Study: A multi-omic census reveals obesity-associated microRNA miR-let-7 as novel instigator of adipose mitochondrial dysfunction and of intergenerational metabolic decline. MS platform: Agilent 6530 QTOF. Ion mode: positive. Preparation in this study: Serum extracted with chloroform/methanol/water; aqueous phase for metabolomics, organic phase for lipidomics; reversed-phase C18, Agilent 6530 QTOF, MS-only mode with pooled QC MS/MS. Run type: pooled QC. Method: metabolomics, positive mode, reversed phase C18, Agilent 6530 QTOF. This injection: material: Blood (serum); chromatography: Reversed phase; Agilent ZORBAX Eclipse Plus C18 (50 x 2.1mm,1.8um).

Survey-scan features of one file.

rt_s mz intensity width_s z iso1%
587 147.978 9.1e2 2 - -
587 197.986 7.0e2 6 - -
587 178.120 6.7e2 4 - -
587 303.891 6.7e2 3 - -
587 156.966 1.4e3 7 - -
587 67.936 1.3e3 8 - -
587 230.894 1.2e3 3 - -
587 92.504 7.7e2 6 - -
588 181.989 1.6e3 8 - -
588 286.894 1.0e3 2 - -
588 276.899 7.7e2 6 - -
588 272.912 7.6e2 3 - -
589 150.990 8.2e2 6 - -
589 82.940 6.0e2 4 - -
589 137.965 1.3e3 7 - -
589 250.972 1.1e3 7 - -
589 318.793 7.3e2 4 - -
590 140.964 2.2e3 2 - -
590 126.971 8.5e2 6 - -
590 314.851 8.0e2 6 - -
590 168.922 6.0e2 3 - -
590 300.907 5.8e2 2 - -
590 127.459 1.0e3 5 - -
590 183.132 7.9e2 8 - -
591 130.159 6.9e2 9 - -
591 303.890 6.3e2 2 - -
591 250.974 1.0e3 3 - -
591 132.002 7.5e2 7 - -
591 289.888 7.4e2 5 - -
591 70.991 6.0e2 6 - -
591 186.971 2.9e3 6 - -
591 286.891 8.4e2 5 - -
591 196.994 7.2e2 5 - -
591 152.477 6.3e2 3 - -
592 147.981 9.4e2 4 - -
592 288.901 9.0e2 4 - -
592 255.938 6.1e2 4 - -
592 247.944 2.0e3 14 - -
592 140.961 1.9e3 3 - -
592 168.919 8.7e2 2 - -
593 172.960 1.4e3 7 - -
593 151.951 8.8e2 4 - -
593 153.968 8.3e2 2 - -
593 185.989 6.5e2 8 - -
594 95.972 8.2e2 3 - -
594 114.971 5.8e2 4 - -
594 140.990 8.3e2 3 - -
594 137.966 6.3e2 3 - -
595 153.976 6.2e2 3 - -
595 236.943 1.0e3 4 - -
595 95.950 7.7e2 2 - -
595 92.007 5.8e2 5 - -
596 199.031 7.5e2 5 - -
596 176.971 6.2e2 7 - -
596 144.033 8.4e2 3 - -
597 178.992 7.1e2 3 - -
597 176.975 5.8e2 7 - -
597 145.975 8.3e2 2 - -
597 178.988 7.3e2 4 - -
598 207.984 7.3e2 7 - -
598 153.981 7.2e2 3 - -
598 126.978 6.5e2 2 - -
598 100.932 8.0e2 1 - -
599 140.070 6.3e2 4 - -
599 140.995 5.9e2 3 - -
599 136.059 7.2e2 12 - -
599 250.970 6.1e2 3 - -
600 286.891 7.2e2 3 - -
600 441.292 6.8e2 4 - -
600 137.964 6.4e2 1 - -
